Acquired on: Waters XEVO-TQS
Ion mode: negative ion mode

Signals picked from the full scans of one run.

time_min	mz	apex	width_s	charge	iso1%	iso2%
8.97	249.778	1.2e7	77	-	-	-
8.97	298.058	1.2e7	47	-	-	-
8.97	691.997	1.1e7	35	-	-	-
8.97	297.738	1.1e7	45	-	-	-
9.01	325.143	1.3e8	51	-	-	-
9.01	325.079	1.3e8	51	-	-	-
9.01	311.440	1.2e8	47	-	-	-
9.01	339.165	9.0e7	45	-	-	-
9.01	339.037	8.5e7	45	-	-	-
9.01	338.973	8.2e7	45	-	-	-
9.01	339.357	8.0e7	47	-	-	-
9.01	324.630	7.1e7	45	-	-	-
9.01	297.162	5.1e7	45	-	-	-
9.01	297.226	4.9e7	45	-	-	-
9.01	325.655	4.9e7	49	-	-	-
9.01	168.774	4.9e7	71	-	-	-
9.01	297.098	4.8e7	47	-	-	-
9.01	296.970	4.7e7	47	-	-	-
9.01	168.646	4.5e7	71	-	-	-
9.01	296.906	4.3e7	49	-	-	-
9.01	325.847	3.2e7	47	-	-	-
9.01	326.359	3.2e7	49	-	-	-
9.01	325.783	3.1e7	47	-	-	-
9.01	61.827	2.8e7	47	-	-	-
9.01	61.635	2.7e7	47	-	-	-
9.01	61.699	2.7e7	49	-	-	-
9.01	247.985	2.4e7	71	-	-	-
9.01	247.601	2.4e7	61	-	-	-
9.01	340.061	2.0e7	47	-	-	-
9.01	691.229	1.9e7	41	-	-	-
9.01	297.610	1.7e7	45	-	-	-
9.01	327.256	1.5e7	47	-	-	-
9.01	645.391	1.5e7	43	-	-	-
9.01	327.192	1.5e7	49	-	-	-
9.01	409.915	1.4e7	51	-	-	-
9.01	327.128	1.4e7	49	-	-	-
9.01	249.650	1.3e7	61	-	-	-
9.01	146.809	1.3e7	61	-	-	-
9.01	249.842	1.2e7	65	-	-	-
9.01	410.427	1.2e7	49	-	-	-
9.01	136.115	1.1e7	47	-	-	-
9.01	247.281	1.1e7	69	-	-	-
9.01	147.194	1.1e7	73	-	-	-
9.01	298.250	1.1e7	47	-	-	-
9.04	339.229	8.6e7	45	-	-	-
9.04	339.293	8.4e7	47	-	-	-
9.04	338.845	7.2e7	45	-	-	-
9.04	297.290	5.1e7	43	-	-	-
9.04	168.838	4.9e7	71	-	-	-
9.04	168.582	4.2e7	71	-	-	-
9.04	339.613	3.8e7	47	-	-	-
9.04	326.231	3.7e7	47	-	-	-
9.04	296.713	3.5e7	45	-	-	-
9.04	169.287	3.3e7	71	-	-	-
9.04	324.566	3.2e7	45	-	-	-
9.04	339.741	2.5e7	45	-	-	-
9.04	247.537	2.3e7	61	-	-	-
9.04	340.126	2.1e7	49	-	-	-
9.04	339.869	2.0e7	47	-	-	-
9.04	340.446	1.8e7	47	-	-	-
9.04	409.851	1.6e7	45	-	-	-
9.04	645.583	1.2e7	47	-	-	-
9.04	297.930	1.2e7	45	-	-	-
9.04	249.714	1.2e7	71	-	-	-
9.04	135.923	1.2e7	43	-	-	-
9.04	250.034	1.2e7	69	-	-	-
9.04	340.830	1.1e7	29	-	-	-
9.07	324.887	1.3e8	47	-	-	-
9.07	338.909	7.8e7	47	-	-	-
9.07	339.549	5.5e7	47	-	-	-
9.07	297.482	3.2e7	47	-	-	-
9.07	311.953	2.6e7	47	-	-	-
9.07	340.254	2.2e7	49	-	-	-
9.07	296.585	2.0e7	43	-	-	-
9.07	339.933	1.9e7	45	-	-	-
9.07	313.105	1.3e7	43	-	-	-
9.07	396.086	1.2e7	47	-	-	-
9.07	135.859	1.2e7	43	-	-	-
9.07	327.384	1.2e7	45	-	-	-
9.07	249.458	1.1e7	65	-	-	-
9.07	708.322	1.1e7	31	-	-	-
9.07	312.977	1.1e7	45	-	-	-
9.07	136.179	1.1e7	43	-	-	-
9.07	340.638	1.1e7	45	-	-	-
9.07	327.512	1.1e7	45	-	-	-
9.07	135.667	1.1e7	43	-	-	-
9.11	326.679	1.4e7	47	-	-	-
9.14	699.423	3.9e7	12	-	-	-
9.14	699.167	3.6e7	14	-	-	-
9.14	699.295	3.6e7	12	-	-	-
9.14	699.487	3.4e7	14	-	-	-
9.14	699.103	3.2e7	14	-	-	-
9.14	699.359	3.2e7	14	-	-	-
9.14	699.231	3.2e7	14	-	-	-
9.14	699.551	3.1e7	14	-	-	-
9.14	699.615	2.8e7	14	-	-	-
9.14	699.039	2.8e7	14	-	-	-
9.14	699.807	2.7e7	12	-	-	-
9.14	699.679	2.5e7	14	-	-	-
9.14	700.063	2.3e7	14	-	-	-
